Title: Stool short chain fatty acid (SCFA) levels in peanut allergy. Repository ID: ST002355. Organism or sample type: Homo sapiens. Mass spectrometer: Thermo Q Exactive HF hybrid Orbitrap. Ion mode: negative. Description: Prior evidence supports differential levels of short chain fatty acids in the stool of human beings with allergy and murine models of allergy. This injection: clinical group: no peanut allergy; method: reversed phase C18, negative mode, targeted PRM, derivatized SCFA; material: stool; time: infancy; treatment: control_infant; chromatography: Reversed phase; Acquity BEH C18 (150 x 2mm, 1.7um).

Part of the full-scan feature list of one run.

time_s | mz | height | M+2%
622 | 357.1556 | 1.3e4 | -
622 | 281.1371 | 7.6e3 | -
622 | 287.2229 | 6.5e3 | -
622 | 269.1395 | 1.3e4 | -
622 | 455.1223 | 1.0e4 | -
622 | 172.8295 | 7.0e3 | -
622 | 414.1537 | 5.3e3 | -
622 | 425.1639 | 1.8e4 | -
622 | 297.2440 | 7.4e3 | -
622 | 227.0381 | 5.4e3 | -
622 | 209.9209 | 5.3e3 | -
623 | 459.1342 | 1.9e4 | -
623 | 387.1349 | 1.5e4 | -
623 | 163.9405 | 5.9e3 | -
623 | 385.9391 | 5.7e3 | -
623 | 353.1429 | 1.5e4 | -
623 | 325.2890 | 1.3e4 | -
623 | 477.1067 | 7.3e3 | -
623 | 253.1444 | 6.0e3 | -
623 | 264.9094 | 5.3e3 | -
623 | 215.0510 | 1.6e4 | -
623 | 315.1603 | 1.3e4 | -
623 | 314.1682 | 5.4e3 | -
624 | 169.0862 | 5.9e3 | -
624 | 235.9906 | 8.1e3 | -
624 | 327.2176 | 6.9e3 | -
624 | 329.2334 | 5.3e3 | -
624 | 215.1649 | 1.5e4 | -
624 | 171.8309 | 1.1e4 | -
624 | 361.1660 | 6.9e3 | -
624 | 315.8334 | 5.3e3 | -
624 | 339.1814 | 8.1e3 | -
624 | 388.8786 | 6.9e3 | -
625 | 278.0783 | 2.7e4 | -
625 | 377.2731 | 6.5e3 | -
625 | 261.1889 | 6.2e3 | -
625 | 341.0739 | 6.1e3 | -
625 | 314.0551 | 5.4e3 | -
625 | 173.1176 | 2.8e4 | -
625 | 371.1899 | 2.3e4 | -
625 | 367.1365 | 5.6e3 | -
625 | 271.1553 | 5.5e3 | -
625 | 379.0799 | 1.1e4 | -
625 | 324.0841 | 7.0e3 | -
625 | 253.9036 | 5.6e3 | -
625 | 266.9100 | 5.3e3 | -
626 | 339.1273 | 7.3e3 | -
626 | 257.1030 | 6.6e3 | -
626 | 171.8312 | 9.7e3 | -
626 | 285.2072 | 6.2e3 | -
626 | 432.8654 | 5.8e3 | -
627 | 248.8999 | 6.3e3 | -
627 | 433.8369 | 5.3e3 | -
627 | 286.9699 | 7.2e3 | -
627 | 256.8463 | 7.0e3 | -
627 | 294.8852 | 5.3e3 | -
627 | 282.9364 | 5.7e3 | -
628 | 399.9200 | 7.6e3 | -
628 | 329.2334 | 6.1e3 | -
628 | 210.9832 | 5.9e3 | -
628 | 363.8696 | 5.7e3 | -
628 | 225.1493 | 5.6e3 | -
628 | 200.9190 | 5.8e3 | -
629 | 385.1693 | 1.5e4 | -
629 | 327.2177 | 8.8e3 | -
629 | 199.1334 | 5.7e3 | -
629 | 223.9017 | 8.3e3 | -
629 | 456.1460 | 6.3e3 | -
629 | 325.2873 | 1.3e4 | -
629 | 174.9960 | 1.2e4 | -
629 | 235.9898 | 8.4e3 | -
629 | 199.0970 | 6.5e3 | -
629 | 287.9057 | 5.9e3 | -
629 | 393.1421 | 5.5e3 | -
630 | 334.1207 | 2.7e4 | -
630 | 299.1865 | 1.5e4 | -
630 | 397.2232 | 7.2e3 | -
630 | 397.1164 | 6.6e3 | -
630 | 179.9020 | 5.8e3 | -
630 | 366.8750 | 5.4e3 | -
630 | 221.0816 | 1.2e4 | -
630 | 171.8312 | 8.3e3 | -
630 | 283.1553 | 6.1e3 | -
630 | 322.8934 | 5.8e3 | -
630 | 234.1579 | 5.5e3 | -
630 | 200.1287 | 5.5e3 | -
630 | 319.1553 | 2.1e4 | -
630 | 174.9140 | 1.2e4 | -
630 | 160.9146 | 7.0e3 | -
630 | 244.1541 | 5.6e3 | -
631 | 313.1756 | 8.9e3 | -
631 | 447.1274 | 7.7e3 | -
631 | 369.9058 | 6.9e3 | -
631 | 180.9290 | 6.7e3 | -
631 | 399.9201 | 6.4e3 | -
631 | 323.9006 | 6.1e3 | -
631 | 468.8968 | 6.1e3 | -
631 | 204.9562 | 7.3e3 | -
631 | 461.1234 | 7.0e3 | -
631 | 292.8706 | 5.4e3 | -
632 | 254.9057 | 5.8e3 | -
632 | 287.2230 | 7.8e3 | -
632 | 371.1900 | 2.5e4 | -
632 | 299.1289 | 9.4e3 | -
632 | 235.9919 | 7.1e3 | -
632 | 379.9220 | 6.0e3 | -
633 | 393.1358 | 2.9e4 | -
633 | 235.8612 | 8.8e3 | -
633 | 432.8655 | 5.6e3 | -
633 | 327.1441 | 1.4e4 | -
633 | 349.1658 | 5.8e3 | -
633 | 356.9242 | 5.5e3 | -
633 | 359.1714 | 1.2e4 | -
633 | 171.8311 | 9.6e3 | -
633 | 166.0137 | 5.4e3 | -
634 | 394.1389 | 7.7e3 | -
634 | 373.1037 | 8.1e3 | -
634 | 413.0735 | 7.7e3 | -
634 | 371.1068 | 1.9e4 | -
634 | 439.0942 | 6.0e3 | -
634 | 163.9405 | 5.9e3 | -
634 | 153.9324 | 5.4e3 | -
635 | 398.1257 | 8.1e3 | -
635 | 387.1148 | 6.0e3 | -
635 | 403.8786 | 5.6e3 | -
635 | 249.9048 | 5.6e3 | -
635 | 443.1061 | 1.3e4 | -
635 | 171.8312 | 1.1e4 | -
635 | 383.1319 | 7.2e3 | -
635 | 341.1960 | 7.0e3 | -
635 | 268.8685 | 6.6e3 | -
635 | 267.1062 | 6.1e3 | -
635 | 215.0510 | 5.4e3 | -
636 | 315.1552 | 1.2e4 | -
636 | 477.1544 | 5.7e3 | -
636 | 358.8612 | 6.1e3 | -
636 | 207.9757 | 6.5e3 | -
636 | 337.2023 | 5.4e3 | -
637 | 457.1848 | 6.1e3 | -
637 | 329.1429 | 6.9e3 | -
637 | 325.2917 | 1.0e4 | -
637 | 215.1650 | 7.8e3 | -
637 | 184.8952 | 6.2e3 | -
637 | 182.9879 | 5.8e3 | -
637 | 322.9046 | 5.5e3 | -
638 | 419.0763 | 9.8e3 | -
638 | 341.0598 | 6.5e3 | -
638 | 368.0788 | 5.7e3 | -
638 | 285.0969 | 2.1e4 | -
638 | 264.9094 | 5.7e3 | -
638 | 270.0887 | 2.0e4 | -
638 | 339.9088 | 5.3e3 | -
639 | 290.1975 | 1.2e4 | -
639 | 248.0800 | 7.2e3 | -
639 | 327.2178 | 6.2e3 | -
639 | 351.1240 | 2.8e4 | -
639 | 250.1197 | 2.7e4 | -
639 | 341.0950 | 5.3e3 | -
639 | 305.1186 | 1.6e4 | -
639 | 453.2864 | 1.1e4 | -
639 | 372.1758 | 8.5e3 | -
639 | 277.1843 | 7.0e3 | -
639 | 161.9128 | 5.7e3 | -
640 | 397.2233 | 1.6e4 | -
640 | 496.3214 | 8.2e3 | -
640 | 379.1200 | 5.5e3 | -
640 | 243.1237 | 5.3e3 | -
640 | 243.1601 | 2.5e4 | -
640 | 342.8730 | 5.5e3 | -
640 | 228.1320 | 5.4e3 | -
641 | 312.1360 | 9.7e3 | -
641 | 171.8308 | 8.9e3 | -
641 | 351.2180 | 7.6e3 | -
641 | 282.9365 | 5.8e3 | -
641 | 366.8750 | 5.4e3 | -
641 | 382.8617 | 5.3e3 | -
641 | 199.0970 | 5.4e3 | -
641 | 228.9939 | 5.4e3 | -
641 | 324.9428 | 6.8e3 | -
641 | 444.8914 | 5.5e3 | -
641 | 210.9832 | 5.5e3 | -
642 | 166.0501 | 2.8e4 | -
642 | 339.1815 | 1.4e4 | -
642 | 320.0811 | 1.4e4 | -
642 | 443.1031 | 8.7e3 | -
642 | 409.1326 | 8.3e3 | -
642 | 322.9045 | 5.3e3 | -
642 | 347.0999 | 2.6e4 | -
642 | 329.2333 | 7.8e3 | -
642 | 191.1071 | 6.3e3 | -
642 | 282.9499 | 6.2e3 | -
642 | 449.1197 | 1.8e4 | -
642 | 371.1033 | 9.2e3 | -
642 | 253.9036 | 5.9e3 | -
642 | 173.8283 | 5.7e3 | -
643 | 297.0611 | 2.4e4 | -
643 | 265.1812 | 1.8e4 | -
643 | 377.1585 | 1.4e4 | -
643 | 369.1743 | 8.0e3 | -
643 | 283.1552 | 7.8e3 | -
643 | 329.1604 | 7.3e3 | -
643 | 310.1566 | 7.0e3 | -
643 | 200.9190 | 6.5e3 | -
643 | 288.9006 | 6.1e3 | -
643 | 445.1452 | 6.0e3 | -
643 | 156.0657 | 5.3e3 | -
643 | 187.1333 | 6.1e3 | -
643 | 227.0381 | 5.7e3 | -
643 | 285.2073 | 5.7e3 | -
643 | 477.1545 | 7.9e3 | -
643 | 274.9604 | 7.6e3 | -
643 | 367.9067 | 5.8e3 | -
643 | 204.9562 | 5.8e3 | -
643 | 356.1621 | 5.8e3 | -
643 | 385.1695 | 5.3e3 | -
644 | 213.1492 | 6.5e3 | -
644 | 294.9150 | 7.2e3 | -
644 | 491.0869 | 6.4e3 | -
644 | 385.9391 | 5.4e3 | -
644 | 427.8587 | 8.3e3 | -
644 | 235.9903 | 8.2e3 | -
644 | 403.8787 | 5.8e3 | -
644 | 325.2882 | 1.6e4 | -
644 | 171.8309 | 9.1e3 | -
644 | 248.0800 | 6.4e3 | -
644 | 171.0193 | 6.0e3 | -
644 | 456.1461 | 5.8e3 | -
644 | 366.8749 | 5.6e3 | -
645 | 282.9366 | 5.5e3 | -
645 | 174.9963 | 1.2e4 | -
645 | 152.0218 | 8.8e3 | -
645 | 320.8711 | 6.5e3 | -
645 | 188.9510 | 5.7e3 | -
645 | 229.9370 | 5.6e3 | -
645 | 297.0641 | 2.2e4 | -
645 | 343.1753 | 1.6e4 | -
645 | 394.8919 | 7.7e3 | -
645 | 411.1337 | 7.1e3 | -
645 | 410.1703 | 6.6e3 | -
645 | 379.1200 | 6.5e3 | -
645 | 237.8974 | 5.9e3 | -
646 | 357.1557 | 9.7e3 | -
646 | 255.1511 | 1.6e4 | -
646 | 274.8858 | 5.5e3 | -
646 | 425.0967 | 5.5e3 | -
646 | 335.1477 | 8.4e3 | -
647 | 429.1167 | 1.4e4 | -
647 | 432.1359 | 1.2e4 | -
647 | 254.9056 | 5.6e3 | -
647 | 163.9405 | 5.5e3 | -
647 | 297.2437 | 2.9e4 | -
647 | 347.0105 | 7.7e3 | -
647 | 367.1466 | 6.3e3 | -
647 | 287.2231 | 6.3e3 | -
647 | 313.1157 | 2.7e4 | -
647 | 215.1649 | 7.8e3 | -
647 | 207.9757 | 6.3e3 | -
647 | 209.9210 | 6.1e3 | -
647 | 169.8344 | 6.0e3 | -
648 | 324.9427 | 5.8e3 | -
648 | 286.0965 | 2.0e4 | -
648 | 315.1812 | 1.2e4 | -
648 | 171.8312 | 1.1e4 | -
648 | 288.9007 | 6.3e3 | -
648 | 325.9011 | 6.1e3 | -
648 | 182.9879 | 5.9e3 | -
648 | 234.1579 | 5.5e3 | -
648 | 241.0539 | 5.5e3 | -
648 | 297.0610 | 2.9e4 | -
648 | 425.1622 | 9.3e3 | -
648 | 288.0937 | 8.5e3 | -
648 | 235.8612 | 8.0e3 | -
648 | 388.8788 | 6.7e3 | -
648 | 345.2072 | 6.6e3 | -
648 | 227.0381 | 6.2e3 | -
648 | 383.1346 | 5.3e3 | -
649 | 417.1122 | 6.6e3 | -
649 | 185.1176 | 9.0e3 | -
649 | 410.1703 | 5.8e3 | -
649 | 329.2333 | 5.3e3 | -
649 | 297.2461 | 2.6e4 | -
649 | 325.2910 | 1.5e4 | -
650 | 323.1504 | 1.7e4 | -
650 | 213.0223 | 6.7e3 | -
650 | 456.1460 | 5.6e3 | -
650 | 297.0614 | 2.6e4 | -
650 | 495.0988 | 1.3e4 | -
650 | 286.9700 | 6.5e3 | -
650 | 267.1062 | 7.3e3 | -
650 | 444.8913 | 6.7e3 | -
651 | 336.8561 | 5.7e3 | -
651 | 259.8163 | 5.6e3 | -
651 | 234.1579 | 6.4e3 | -
651 | 275.9062 | 5.4e3 | -
651 | 449.1503 | 1.5e4 | -
651 | 437.8487 | 6.3e3 | -
651 | 156.9244 | 5.3e3 | -
652 | 430.9285 | 6.4e3 | -
652 | 199.0970 | 6.2e3 | -
652 | 369.1205 | 5.5e3 | -
652 | 411.1336 | 5.5e3 | -
652 | 228.9938 | 5.4e3 | -
652 | 386.1108 | 5.8e3 | -
652 | 153.9323 | 5.4e3 | -
652 | 297.2435 | 2.4e4 | -
652 | 483.3331 | 1.9e4 | -
652 | 171.8311 | 9.3e3 | -
652 | 324.9426 | 5.6e3 | -
652 | 468.8968 | 5.6e3 | -
653 | 343.0797 | 1.8e4 | -
653 | 259.1915 | 6.3e3 | -
653 | 325.0793 | 1.8e4 | -
653 | 425.0965 | 6.6e3 | -
653 | 180.9290 | 6.3e3 | -
653 | 272.0446 | 2.6e4 | -
653 | 437.8487 | 5.9e3 | -
653 | 274.0417 | 7.8e3 | -
653 | 365.8893 | 5.8e3 | -
653 | 323.9005 | 5.3e3 | -
654 | 299.0632 | 2.8e4 | -
654 | 171.8310 | 9.1e3 | -
654 | 379.9221 | 6.7e3 | -
654 | 463.8962 | 6.6e3 | -
654 | 225.9153 | 5.6e3 | -
654 | 242.8747 | 1.1e4 | -
654 | 204.9562 | 5.6e3 | -
654 | 156.8944 | 5.5e3 | -
654 | 255.1213 | 6.6e3 | -
654 | 464.2768 | 5.3e3 | -
655 | 305.1185 | 8.4e3 | -
655 | 351.1240 | 1.1e4 | -
655 | 235.9901 | 8.5e3 | -
655 | 272.0808 | 7.4e3 | -
655 | 257.1758 | 5.8e3 | -
655 | 236.1039 | 2.8e4 | -
655 | 278.1339 | 1.4e4 | -
655 | 324.1395 | 1.3e4 | -
655 | 396.1464 | 5.6e3 | -
656 | 325.2887 | 1.7e4 | -
656 | 341.1294 | 8.6e3 | -
656 | 282.9499 | 6.6e3 | -
656 | 294.9855 | 6.6e3 | -
656 | 162.8926 | 6.1e3 | -
656 | 215.0921 | 5.3e3 | -
656 | 385.1693 | 1.6e4 | -
656 | 287.2231 | 6.7e3 | -
656 | 184.8950 | 7.5e3 | -
656 | 339.9091 | 6.8e3 | -
657 | 481.0424 | 5.4e3 | -
657 | 382.8617 | 5.3e3 | -
657 | 315.8334 | 6.6e3 | -
657 | 363.8696 | 5.4e3 | -
657 | 481.1461 | 7.9e3 | -
658 | 264.9094 | 5.8e3 | -
659 | 356.9241 | 6.1e3 | -
